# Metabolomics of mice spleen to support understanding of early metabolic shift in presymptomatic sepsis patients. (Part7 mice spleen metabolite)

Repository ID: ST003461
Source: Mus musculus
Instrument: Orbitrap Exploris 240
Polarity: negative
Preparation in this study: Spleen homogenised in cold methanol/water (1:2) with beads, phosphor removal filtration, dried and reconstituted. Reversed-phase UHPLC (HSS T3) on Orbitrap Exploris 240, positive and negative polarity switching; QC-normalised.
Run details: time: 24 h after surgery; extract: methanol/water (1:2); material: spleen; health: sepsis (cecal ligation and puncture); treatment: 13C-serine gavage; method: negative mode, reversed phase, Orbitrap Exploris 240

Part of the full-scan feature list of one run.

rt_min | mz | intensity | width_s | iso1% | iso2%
7.75 | 102.949 | 3.5e5 | 11 | - | -
7.76 | 416.207 | 1.2e5 | 3 | - | -
7.76 | 426.968 | 1.1e5 | 2 | - | -
7.77 | 133.907 | 8.4e4 | 8 | - | -
7.78 | 459.980 | 1.6e5 | 3 | - | -
7.78 | 253.145 | 1.1e5 | 3 | - | -
7.83 | 396.960 | 5.7e5 | 3 | 24 | -
7.83 | 381.987 | 4.3e5 | 3 | - | -
7.83 | 451.970 | 2.2e5 | 3 | - | -
7.83 | 363.925 | 1.7e5 | 3 | - | -
7.83 | 427.989 | 1.6e5 | 3 | - | -
7.83 | 371.958 | 1.5e5 | 3 | - | -
7.83 | 355.029 | 1.4e5 | 3 | - | -
7.83 | 370.003 | 1.1e5 | 3 | - | -
7.83 | 447.980 | 1.1e5 | 3 | - | -
7.83 | 365.921 | 1.0e5 | 3 | - | -
7.83 | 316.948 | 9.8e4 | 87 | - | -
7.83 | 377.946 | 8.1e4 | 3 | - | -
7.83 | 386.931 | 7.8e4 | 3 | - | -
7.83 | 102.934 | 6.7e4 | 5 | - | -
7.85 | 223.901 | 8.5e4 | 16 | - | -
7.86 | 229.145 | 1.0e5 | 3 | - | -
7.86 | 102.933 | 7.0e4 | 6 | - | -
7.87 | 219.951 | 7.7e4 | 11 | - | -
7.91 | 488.238 | 3.6e5 | 3 | 32 | -
7.91 | 420.251 | 9.4e4 | 3 | - | -
7.91 | 315.182 | 8.5e4 | 3 | - | -
7.92 | 462.878 | 1.1e5 | 51 | - | -
7.93 | 443.949 | 1.2e5 | 3 | - | -
7.94 | 540.822 | 2.2e5 | 81 | - | -
7.94 | 618.764 | 2.2e5 | 76 | - | -
7.96 | 407.169 | 8.6e4 | 3 | - | -
7.96 | 223.134 | 8.2e4 | 3 | - | -
7.97 | 428.070 | 2.3e5 | 3 | 20 | 24
7.97 | 438.098 | 1.7e5 | 3 | 22 | -
7.97 | 239.067 | 1.1e5 | 4 | - | -
7.97 | 418.041 | 1.0e5 | 3 | - | -
7.99 | 394.890 | 4.5e5 | 91 | - | -
8.01 | 239.129 | 2.8e5 | 3 | - | -
8.01 | 195.139 | 8.5e4 | 2 | - | -
8.03 | 331.249 | 2.7e5 | 3 | - | -
8.03 | 186.904 | 1.2e5 | 12 | - | -
8.04 | 473.996 | 1.1e5 | 7 | 43 | -
8.05 | 429.988 | 2.2e5 | 3 | - | -
8.05 | 419.959 | 1.6e5 | 3 | - | -
8.05 | 194.082 | 7.3e4 | 3 | - | -
8.06 | 102.949 | 3.8e5 | 12 | - | -
8.06 | 243.160 | 1.7e5 | 3 | - | -
8.08 | 421.227 | 1.1e5 | 10 | - | -
8.08 | 223.901 | 8.8e4 | 16 | - | -
8.08 | 219.951 | 8.6e4 | 25 | - | -
8.08 | 462.889 | 7.6e4 | 28 | 47 | -
8.09 | 682.150 | 2.2e5 | 3 | 52 | -
8.09 | 384.161 | 1.9e5 | 7 | 37 | -
8.09 | 646.189 | 1.7e5 | 4 | 36 | -
8.09 | 658.173 | 1.6e5 | 3 | 49 | -
8.09 | 435.206 | 1.4e5 | 3 | - | -
8.09 | 750.138 | 1.2e5 | 3 | - | -
8.09 | 760.093 | 1.1e5 | 3 | 57 | -
8.09 | 73.353 | 1.0e5 | 3 | - | -
8.09 | 805.091 | 9.4e4 | 3 | - | -
8.09 | 746.114 | 8.7e4 | 3 | - | -
8.09 | 446.161 | 8.7e4 | 18 | - | -
8.09 | 728.155 | 7.7e4 | 3 | - | -
8.10 | 265.148 | 6.7e4 | 11 | - | -
8.11 | 102.949 | 3.7e5 | 3 | - | -
8.11 | 390.044 | 3.2e5 | 3 | - | -
8.11 | 380.015 | 2.8e5 | 3 | - | -
8.11 | 227.165 | 1.6e5 | 3 | - | -
8.11 | 344.038 | 1.5e5 | 3 | - | -
8.11 | 197.890 | 1.3e5 | 62 | - | -
8.11 | 334.010 | 1.3e5 | 3 | - | -
8.11 | 346.054 | 1.1e5 | 4 | - | -
8.11 | 362.049 | 1.0e5 | 3 | - | -
8.11 | 382.012 | 9.1e4 | 3 | - | -
8.11 | 299.150 | 7.0e4 | 3 | - | -
8.12 | 336.026 | 7.8e4 | 3 | - | -
8.14 | 378.918 | 1.0e5 | 69 | - | -
8.14 | 396.891 | 8.3e4 | 87 | - | -
8.19 | 144.923 | 5.4e5 | 78 | - | -
8.19 | 119.908 | 2.2e5 | 40 | - | -
8.19 | 142.914 | 2.1e5 | 42 | - | -
8.19 | 102.934 | 9.6e4 | 8 | - | -
8.19 | 163.897 | 9.1e4 | 21 | - | -
8.19 | 145.923 | 8.5e4 | 7 | - | -
8.20 | 234.924 | 4.4e5 | 57 | - | -
8.20 | 169.925 | 2.1e5 | 59 | - | -
8.20 | 488.829 | 6.9e4 | 65 | - | -
8.21 | 114.918 | 9.4e4 | 57 | - | -
8.22 | 303.913 | 1.3e5 | 58 | - | -
8.23 | 194.082 | 3.3e5 | 3 | - | -
8.23 | 608.809 | 1.3e5 | 86 | - | -
8.23 | 462.805 | 9.3e4 | 90 | - | -
8.23 | 271.893 | 8.4e4 | 35 | - | -
8.27 | 530.867 | 7.6e4 | 25 | - | -
8.28 | 470.979 | 2.3e5 | 3 | - | -
8.28 | 456.005 | 1.7e5 | 3 | - | -
8.28 | 456.861 | 1.4e5 | 59 | - | -
8.28 | 525.989 | 1.4e5 | 3 | - | -
8.28 | 185.845 | 1.2e5 | 55 | - | -
8.28 | 445.977 | 7.0e4 | 3 | - | -
8.29 | 476.776 | 1.8e5 | 91 | - | -
8.29 | 471.837 | 7.5e4 | 41 | - | -
8.30 | 316.875 | 7.5e4 | 101 | - | -
8.30 | 446.906 | 6.8e4 | 57 | - | -
8.31 | 102.934 | 7.2e4 | 3 | - | -
8.33 | 248.887 | 1.3e5 | 77 | - | -
8.34 | 224.896 | 4.6e5 | 57 | - | -
8.34 | 226.900 | 7.4e4 | 51 | - | -
8.35 | 189.858 | 6.8e4 | 33 | - | -
8.37 | 792.690 | 9.3e4 | 41 | - | -
8.37 | 371.901 | 8.2e4 | 74 | - | -
8.38 | 470.838 | 7.4e4 | 76 | - | -
8.38 | 271.929 | 7.3e4 | 58 | - | -
8.39 | 150.876 | 1.2e5 | 41 | - | -
8.39 | 223.901 | 1.2e5 | 20 | - | -
8.39 | 170.910 | 6.9e4 | 49 | - | -
8.41 | 343.260 | 3.3e5 | 3 | 19 | -
8.41 | 279.905 | 1.9e5 | 51 | - | -
8.41 | 482.790 | 1.4e5 | 76 | - | -
8.42 | 213.873 | 7.6e4 | 57 | - | -
8.42 | 102.934 | 7.0e4 | 3 | - | -
8.43 | 328.213 | 1.6e5 | 3 | - | -
8.43 | 143.935 | 1.4e5 | 70 | - | -
8.44 | 534.805 | 1.5e5 | 64 | - | -
8.44 | 443.831 | 1.3e5 | 41 | - | -
8.44 | 602.793 | 1.1e5 | 41 | - | -
8.44 | 310.931 | 9.7e4 | 70 | - | -
8.44 | 670.780 | 7.7e4 | 60 | - | -
8.45 | 289.934 | 2.0e5 | 58 | - | -
8.45 | 146.931 | 6.9e4 | 55 | - | -
8.46 | 219.951 | 7.8e4 | 8 | - | -
8.46 | 281.902 | 7.8e4 | 21 | - | -
8.47 | 239.067 | 3.7e5 | 3 | 15 | -
8.47 | 214.867 | 1.2e5 | 40 | - | -
8.47 | 328.827 | 1.2e5 | 76 | - | -
8.47 | 299.234 | 8.2e4 | 3 | - | -
8.50 | 226.892 | 1.7e5 | 40 | - | -
8.50 | 592.837 | 7.3e4 | 42 | - | -
8.50 | 387.287 | 6.7e4 | 3 | - | -
8.51 | 157.899 | 2.0e5 | 57 | - | -
8.51 | 219.950 | 8.9e4 | 7 | - | -
8.51 | 242.887 | 7.6e4 | 46 | - | -
8.51 | 233.861 | 7.6e4 | 40 | - | -
8.52 | 201.889 | 4.1e5 | 57 | - | -
8.52 | 213.915 | 4.0e5 | 66 | - | -
8.52 | 203.886 | 2.8e5 | 50 | - | -
8.52 | 205.840 | 2.8e5 | 41 | - | -
8.52 | 101.941 | 2.5e5 | 74 | - | -
8.52 | 333.135 | 1.9e5 | 3 | - | -
8.52 | 350.125 | 1.4e5 | 4 | - | -
8.52 | 159.897 | 1.3e5 | 49 | - | -
8.52 | 238.937 | 1.2e5 | 54 | - | -
8.52 | 517.968 | 1.2e5 | 3 | - | -
8.52 | 163.847 | 1.1e5 | 39 | - | -
8.52 | 401.123 | 9.9e4 | 3 | - | -
8.52 | 122.894 | 9.5e4 | 39 | - | -
8.52 | 183.856 | 7.2e4 | 5 | - | -
8.52 | 102.933 | 7.1e4 | 3 | - | -
8.52 | 200.859 | 6.8e4 | 11 | - | -
8.52 | 212.911 | 6.8e4 | 22 | - | -
8.53 | 183.848 | 2.1e5 | 55 | - | -
8.53 | 339.807 | 7.4e4 | 18 | - | -
8.53 | 216.883 | 7.3e4 | 41 | - | -
8.53 | 615.041 | 7.1e4 | 3 | - | -
8.54 | 207.976 | 6.9e4 | 41 | - | -
8.55 | 123.878 | 9.4e4 | 41 | - | -
8.55 | 247.902 | 9.3e4 | 37 | - | -
8.56 | 91.912 | 1.3e5 | 59 | - | -
8.56 | 176.910 | 8.4e4 | 51 | - | -
8.56 | 205.014 | 6.7e4 | 41 | - | -
8.57 | 248.904 | 2.7e5 | 59 | - | -
8.57 | 443.084 | 7.3e4 | 6 | - | -
8.57 | 433.128 | 7.1e4 | 5 | - | -
8.57 | 190.933 | 6.6e4 | 37 | - | -
8.58 | 243.890 | 1.9e5 | 66 | - | -
8.58 | 365.140 | 1.4e5 | 8 | 23 | -
8.58 | 245.887 | 6.7e4 | 51 | - | -
8.59 | 219.863 | 1.4e5 | 51 | - | -
8.59 | 228.846 | 1.4e5 | 40 | - | -
8.59 | 230.843 | 1.0e5 | 41 | - | -
8.59 | 223.901 | 9.8e4 | 11 | - | -
8.59 | 102.933 | 6.8e4 | 6 | - | -
8.61 | 207.837 | 2.5e5 | 51 | - | -
8.61 | 158.908 | 2.0e5 | 59 | - | -
8.61 | 209.834 | 9.5e4 | 37 | - | -
8.62 | 293.885 | 9.3e4 | 49 | - | -
8.62 | 297.827 | 7.4e4 | 60 | - | -
8.62 | 180.906 | 7.2e4 | 40 | - | -
8.63 | 316.801 | 7.2e4 | 60 | - | -
8.64 | 524.849 | 1.1e5 | 66 | - | -
8.64 | 676.797 | 6.9e4 | 16 | - | -
8.65 | 133.907 | 1.5e5 | 58 | - | -
8.65 | 384.861 | 7.0e4 | 41 | - | -
8.65 | 688.752 | 6.5e4 | 56 | - | -
8.66 | 349.836 | 1.9e5 | 61 | - | -
8.66 | 219.951 | 1.0e5 | 10 | - | -
8.66 | 195.874 | 9.0e4 | 42 | - | -
8.67 | 148.879 | 3.8e5 | 41 | - | -
8.67 | 238.875 | 3.1e5 | 53 | - | -
8.67 | 252.916 | 1.5e5 | 57 | - | -
8.68 | 129.867 | 1.5e5 | 55 | - | -
8.68 | 240.872 | 1.2e5 | 51 | - | -
8.68 | 542.822 | 9.8e4 | 86 | - | -
8.68 | 458.161 | 7.8e4 | 3 | - | -
8.68 | 656.715 | 7.7e4 | 41 | - | -
8.68 | 125.899 | 7.3e4 | 45 | - | -
8.68 | 269.877 | 6.8e4 | 6 | - | -
8.69 | 313.239 | 2.4e5 | 3 | 21 | -
8.69 | 242.944 | 1.8e5 | 78 | - | -
8.69 | 448.133 | 7.8e4 | 3 | - | -
8.70 | 472.834 | 5.1e5 | 90 | - | -
8.75 | 192.993 | 3.8e5 | 64 | - | -
8.75 | 161.850 | 1.1e5 | 39 | - | -
8.75 | 466.816 | 8.5e4 | 53 | - | -
8.75 | 223.901 | 8.1e4 | 7 | - | -
8.75 | 216.864 | 7.8e4 | 39 | - | -
8.75 | 440.886 | 7.2e4 | 64 | - | -
8.76 | 123.902 | 2.1e5 | 62 | - | -
8.76 | 182.897 | 1.7e5 | 76 | - | -
8.76 | 521.774 | 1.3e5 | 69 | - | -
8.76 | 219.951 | 8.9e4 | 6 | - | -
8.76 | 275.906 | 7.7e4 | 54 | - | -
8.78 | 197.963 | 1.5e5 | 45 | - | -
8.78 | 102.933 | 7.5e4 | 5 | - | -
8.79 | 548.195 | 2.5e5 | 5 | 56 | -
8.79 | 390.907 | 1.0e5 | 8 | - | -
8.79 | 570.210 | 9.2e4 | 4 | - | -
8.79 | 561.175 | 7.0e4 | 5 | - | -
8.80 | 625.223 | 5.0e5 | 4 | 31 | 35
8.80 | 102.949 | 4.4e5 | 47 | - | -
8.80 | 693.211 | 3.3e5 | 5 | 28 | 27
8.80 | 541.264 | 2.8e5 | 4 | 17 | 34
8.80 | 559.177 | 1.9e5 | 5 | - | -
8.80 | 615.268 | 1.9e5 | 5 | 38 | -
8.80 | 725.149 | 1.8e5 | 5 | 33 | 26
8.80 | 609.251 | 1.8e5 | 4 | 30 | -
8.80 | 527.275 | 1.8e5 | 5 | 30 | -
8.80 | 469.264 | 1.3e5 | 4 | - | -
8.80 | 692.205 | 1.1e5 | 5 | - | -
8.80 | 494.228 | 1.1e5 | 4 | - | -
8.80 | 677.238 | 8.1e4 | 5 | - | -
8.80 | 683.256 | 7.6e4 | 5 | - | -
8.80 | 557.198 | 7.5e4 | 4 | - | -
8.80 | 687.194 | 7.5e4 | 4 | - | -
8.80 | 574.225 | 7.4e4 | 4 | - | -
8.80 | 555.196 | 6.6e4 | 3 | - | -
8.81 | 470.288 | 5.7e5 | 3 | 27 | -
8.81 | 876.530 | 5.7e5 | 3 | 62 | 17
8.81 | 536.171 | 4.1e5 | 5 | 55 | 74
8.81 | 657.161 | 4.0e5 | 4 | 37 | 30
8.81 | 540.234 | 3.9e5 | 4 | 36 | -
8.81 | 912.507 | 3.8e5 | 3 | 55 | 55
8.81 | 552.234 | 3.7e5 | 4 | 51 | 42
8.81 | 579.218 | 2.6e5 | 4 | 42 | -
8.81 | 559.237 | 2.6e5 | 4 | 28 | 36
8.81 | 923.544 | 2.6e5 | 3 | 54 | 33
8.81 | 421.227 | 2.5e5 | 5 | - | -
8.81 | 410.299 | 2.1e5 | 3 | - | -
8.81 | 403.953 | 1.9e5 | 6 | 23 | -
8.81 | 456.304 | 1.8e5 | 4 | - | -
8.81 | 913.587 | 1.6e5 | 3 | 59 | -
8.81 | 501.202 | 1.4e5 | 3 | - | -
8.81 | 598.240 | 1.3e5 | 3 | - | -
8.81 | 560.183 | 1.3e5 | 4 | - | -
8.81 | 647.205 | 1.3e5 | 4 | - | -
8.81 | 703.167 | 1.2e5 | 4 | 46 | 57
8.81 | 110.976 | 1.2e5 | 5 | - | -
8.81 | 709.465 | 1.2e5 | 3 | - | -
8.81 | 496.284 | 1.1e5 | 4 | - | -
8.81 | 565.239 | 1.0e5 | 4 | - | -
8.81 | 203.087 | 9.0e4 | 5 | - | -
8.81 | 203.074 | 8.5e4 | 3 | - | -
8.81 | 217.953 | 8.1e4 | 7 | - | -
8.81 | 647.131 | 7.4e4 | 3 | - | -
8.81 | 495.267 | 6.5e4 | 4 | - | -
8.82 | 624.215 | 1.9e5 | 5 | - | -
8.82 | 620.223 | 1.4e5 | 4 | 35 | -
8.82 | 793.135 | 1.2e5 | 4 | 42 | -
8.82 | 715.199 | 1.1e5 | 4 | 42 | -
8.82 | 761.198 | 1.1e5 | 5 | 56 | -
8.82 | 569.307 | 7.6e4 | 3 | - | -
8.82 | 542.247 | 7.0e4 | 4 | - | -
8.82 | 615.193 | 6.9e4 | 4 | - | -
8.82 | 572.147 | 6.5e4 | 4 | - | -
8.84 | 569.206 | 1.7e5 | 6 | - | -
8.84 | 255.929 | 1.5e5 | 7 | - | -
8.84 | 393.250 | 1.2e5 | 3 | - | -
8.84 | 157.931 | 9.9e4 | 9 | - | -
8.84 | 455.188 | 9.8e4 | 5 | - | -
8.84 | 442.167 | 8.0e4 | 4 | - | -
8.85 | 436.132 | 1.7e5 | 3 | - | -
8.85 | 446.162 | 1.6e5 | 3 | - | -
8.85 | 367.906 | 1.0e5 | 11 | - | -
8.86 | 377.162 | 1.1e5 | 3 | - | -
8.86 | 394.152 | 1.0e5 | 3 | - | -
8.86 | 445.149 | 9.1e4 | 3 | - | -
8.86 | 438.130 | 6.5e4 | 3 | - | -
8.87 | 102.933 | 7.2e4 | 3 | - | -
8.89 | 223.901 | 8.6e4 | 5 | - | -
8.91 | 462.878 | 8.9e4 | 10 | - | -
8.92 | 133.907 | 1.5e5 | 27 | - | -
8.93 | 544.998 | 1.5e5 | 3 | - | -
8.93 | 600.008 | 7.3e4 | 3 | - | -
8.95 | 530.024 | 7.5e4 | 3 | - | -
8.96 | 349.867 | 7.0e4 | 7 | - | -
8.97 | 379.156 | 3.0e5 | 6 | 20 | -
8.97 | 457.099 | 1.6e5 | 5 | - | -
8.97 | 396.146 | 1.2e5 | 6 | - | -
8.97 | 447.144 | 1.2e5 | 6 | - | -
8.97 | 223.901 | 9.8e4 | 9 | - | -
8.97 | 525.087 | 8.6e4 | 6 | - | -
8.99 | 102.934 | 7.0e4 | 9 | - | -
8.99 | 661.062 | 6.6e4 | 6 | - | -
8.99 | 593.074 | 6.4e4 | 5 | - | -
9.00 | 219.951 | 8.7e4 | 8 | - | -
9.06 | 102.949 | 3.8e5 | 101 | - | -
9.06 | 408.101 | 2.0e5 | 3 | - | -
9.06 | 398.072 | 1.2e5 | 3 | - | -
9.06 | 400.069 | 7.0e4 | 3 | - | -
9.06 | 410.097 | 7.0e4 | 3 | - | -
9.06 | 421.078 | 6.6e4 | 3 | - | -
9.07 | 418.130 | 1.3e5 | 3 | - | -
9.07 | 102.933 | 7.3e4 | 5 | - | -
9.07 | 421.188 | 6.5e4 | 3 | - | -
9.07 | 489.175 | 6.4e4 | 4 | - | -
9.08 | 495.116 | 2.5e5 | 5 | 21 | 44
9.08 | 482.138 | 1.3e5 | 5 | - | -
9.08 | 219.951 | 9.1e4 | 11 | - | -
9.09 | 472.109 | 5.0e5 | 5 | 20 | 54
9.09 | 393.250 | 4.3e5 | 5 | 19 | -
9.09 | 459.139 | 2.5e5 | 3 | 32 | -
9.09 | 514.148 | 1.5e5 | 3 | - | -
9.09 | 550.125 | 7.3e4 | 5 | - | -
9.13 | 532.220 | 9.5e4 | 3 | - | -
9.14 | 443.332 | 1.7e5 | 3 | 21 | -
9.14 | 542.249 | 9.7e4 | 4 | - | -
9.19 | 489.214 | 1.6e5 | 4 | 29 | -
9.19 | 506.205 | 1.2e5 | 4 | - | -
9.19 | 223.901 | 1.1e5 | 13 | - | -
9.19 | 557.202 | 9.5e4 | 5 | - | -
9.20 | 102.934 | 8.5e4 | 7 | - | -
9.20 | 151.884 | 7.2e4 | 14 | - | -
9.21 | 189.858 | 6.9e4 | 55 | - | -
9.25 | 510.133 | 9.9e4 | 5 | - | -
9.26 | 408.101 | 3.7e5 | 4 | 22 | 34
9.26 | 709.991 | 1.8e5 | 4 | - | -
9.26 | 373.204 | 1.3e5 | 3 | - | -
9.26 | 418.130 | 1.2e5 | 3 | - | -
9.26 | 480.103 | 1.1e5 | 5 | - | -
9.26 | 699.962 | 9.9e4 | 5 | - | -
9.26 | 423.075 | 7.9e4 | 3 | - | -
9.26 | 470.074 | 7.3e4 | 5 | - | -
9.26 | 402.066 | 6.9e4 | 3 | - | -
9.27 | 421.078 | 2.0e5 | 4 | - | -
9.27 | 219.951 | 1.0e5 | 17 | - | -
9.27 | 431.107 | 1.0e5 | 3 | - | -
9.27 | 520.161 | 8.8e4 | 6 | - | -
9.27 | 434.049 | 8.4e4 | 3 | - | -
9.27 | 83.931 | 6.8e4 | 15 | - | -
9.31 | 250.145 | 9.4e4 | 3 | - | -
9.32 | 371.291 | 7.3e4 | 3 | - | -
9.35 | 485.279 | 4.2e5 | 4 | 27 | -
9.35 | 223.901 | 9.9e4 | 10 | - | -
9.42 | 361.166 | 7.8e4 | 3 | - | -
9.42 | 378.157 | 6.8e4 | 4 | - | -
9.43 | 529.305 | 3.3e5 | 3 | 24 | -
9.43 | 492.195 | 2.9e5 | 9 | 23 | 27
9.43 | 502.224 | 1.0e5 | 10 | 33 | -
9.43 | 505.173 | 9.3e4 | 10 | 43 | 43
9.44 | 482.166 | 3.2e5 | 9 | 28 | 58
9.44 | 461.159 | 1.3e5 | 6 | - | -
9.44 | 410.162 | 9.6e4 | 7 | - | -
9.44 | 564.197 | 6.9e4 | 8 | - | -
9.44 | 515.201 | 6.8e4 | 9 | - | -
9.44 | 607.090 | 6.7e4 | 8 | - | -
9.44 | 529.147 | 6.4e4 | 5 | - | -
9.45 | 393.172 | 3.0e5 | 7 | 28 | -
9.45 | 471.115 | 1.2e5 | 7 | - | -
9.45 | 102.934 | 1.1e5 | 12 | - | -
9.45 | 539.102 | 1.1e5 | 6 | - | -
9.46 | 223.901 | 1.1e5 | 13 | - | -
9.47 | 794.084 | 7.9e4 | 7 | 44 | -
9.48 | 573.332 | 2.2e5 | 3 | - | -
9.54 | 617.358 | 1.2e5 | 5 | - | -
9.58 | 661.384 | 7.2e4 | 4 | - | -
9.61 | 705.410 | 8.4e4 | 3 | - | -
9.63 | 102.934 | 6.8e4 | 5 | - | -
9.68 | 219.951 | 9.0e4 | 15 | - | -
9.68 | 102.933 | 6.7e4 | 7 | - | -
9.78 | 241.914 | 6.9e4 | 23 | - | -
9.82 | 223.901 | 1.2e5 | 20 | - | -
9.82 | 102.934 | 1.0e5 | 5 | - | -
9.83 | 219.951 | 9.8e4 | 13 | - | -
9.87 | 462.878 | 9.0e4 | 55 | - | -
9.90 | 223.901 | 1.0e5 | 12 | - | -
9.97 | 612.331 | 7.8e4 | 5 | - | -
9.98 | 596.010 | 2.1e5 | 4 | 48 | 63
9.98 | 102.934 | 8.8e4 | 10 | - | -
9.99 | 606.039 | 4.3e5 | 4 | 44 | 27
